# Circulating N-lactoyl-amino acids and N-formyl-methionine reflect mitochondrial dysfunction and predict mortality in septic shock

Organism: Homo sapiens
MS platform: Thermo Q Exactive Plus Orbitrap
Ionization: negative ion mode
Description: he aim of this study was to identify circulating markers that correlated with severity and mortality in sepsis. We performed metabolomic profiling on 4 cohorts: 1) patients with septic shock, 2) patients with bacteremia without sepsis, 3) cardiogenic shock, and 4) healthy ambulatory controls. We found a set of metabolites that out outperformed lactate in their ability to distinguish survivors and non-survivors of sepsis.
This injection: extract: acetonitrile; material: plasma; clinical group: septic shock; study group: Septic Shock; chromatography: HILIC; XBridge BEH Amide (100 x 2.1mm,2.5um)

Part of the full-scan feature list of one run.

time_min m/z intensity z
5.77 255.057 1.4e5 -
5.79 141.036 8.8e5 -
5.79 387.053 8.7e5 -
5.79 223.032 7.7e5 -
5.79 141.005 7.6e5 -
5.79 390.034 4.0e5 -
5.79 386.993 2.9e5 -
5.79 836.977 2.4e5 -
5.79 73.002 1.5e5 -
5.79 82.114 1.4e5 -
5.79 419.063 1.2e5 -
5.81 70.340 6.6e5 -
5.81 537.017 5.3e5 -
5.81 469.064 4.6e5 -
5.81 222.909 4.2e5 -
5.81 739.502 3.0e5 -
5.81 920.046 2.7e5 -
5.81 686.018 2.6e5 -
5.81 308.099 2.1e5 -
5.81 944.007 2.1e5 -
5.81 903.507 2.0e5 -
5.81 468.693 1.8e5 -
5.81 746.987 1.7e5 -
5.81 124.047 1.2e5 -
5.83 209.004 8.9e5 -
5.83 635.041 8.0e5 -
5.83 961.048 7.0e5 1
5.83 223.130 4.6e5 -
5.83 809.023 3.8e5 -
5.83 698.500 3.7e5 -
5.83 657.499 3.7e5 -
5.83 79.452 3.4e5 -
5.83 387.281 3.4e5 -
5.83 113.993 2.7e5 -
5.83 645.016 2.3e5 -
5.83 741.006 1.9e5 -
5.83 469.368 1.5e5 -
5.83 699.000 1.4e5 -
5.83 691.194 1.2e5 -
5.85 727.020 3.9e5 -
5.85 792.483 3.6e5 -
5.85 76.258 3.5e5 -
5.85 121.045 3.2e5 -
5.85 891.025 3.1e5 -
5.85 117.019 3.1e5 -
5.85 932.027 2.8e5 -
5.85 821.505 2.5e5 -
5.85 569.007 2.4e5 -
5.85 73.002 2.4e5 -
5.85 221.067 2.1e5 -
5.85 126.006 1.8e5 -
5.85 915.488 1.5e5 -
5.85 140.009 1.5e5 -
5.85 676.964 1.4e5 -
5.85 117.259 1.3e5 -
5.85 331.000 1.2e5 -
5.87 423.113 7.1e5 -
5.87 862.003 6.0e5 2
5.87 119.035 4.6e5 -
5.87 534.017 3.7e5 -
5.87 850.024 3.6e5 -
5.87 768.021 3.1e5 2
5.87 280.979 2.5e5 -
5.87 362.982 2.5e5 -
5.87 289.012 1.9e5 -
5.87 263.020 1.6e5 -
5.87 511.027 1.5e5 -
5.87 115.077 1.2e5 -
5.89 619.020 3.1e5 -
5.89 874.486 2.0e5 -
5.91 127.051 9.1e5 -
5.91 637.081 8.7e5 -
5.91 719.084 6.5e5 1
5.91 331.051 6.0e5 -
5.91 413.053 5.3e5 -
5.91 128.035 4.8e5 -
5.91 495.056 4.4e5 -
5.91 210.050 3.2e5 -
5.91 801.087 3.0e5 -
5.91 142.026 2.6e5 -
5.91 743.045 2.0e5 -
5.93 144.025 4.0e5 -
5.93 106.986 3.2e5 -
5.93 661.042 2.9e5 -
5.93 955.987 1.7e5 -
5.93 223.057 1.1e5 -
5.95 340.051 2.2e5 -
5.95 328.000 1.8e5 -
5.96 127.997 7.7e5 -
5.96 387.048 5.9e5 -
5.96 97.027 3.1e5 -
5.96 258.047 2.5e5 -
5.96 176.044 2.5e5 -
5.96 751.983 2.0e5 -
5.96 86.025 1.5e5 -
5.98 517.061 7.8e5 -
5.98 350.045 5.1e5 -
5.98 432.048 3.4e5 -
5.98 268.042 2.6e5 -
5.98 211.031 2.5e5 -
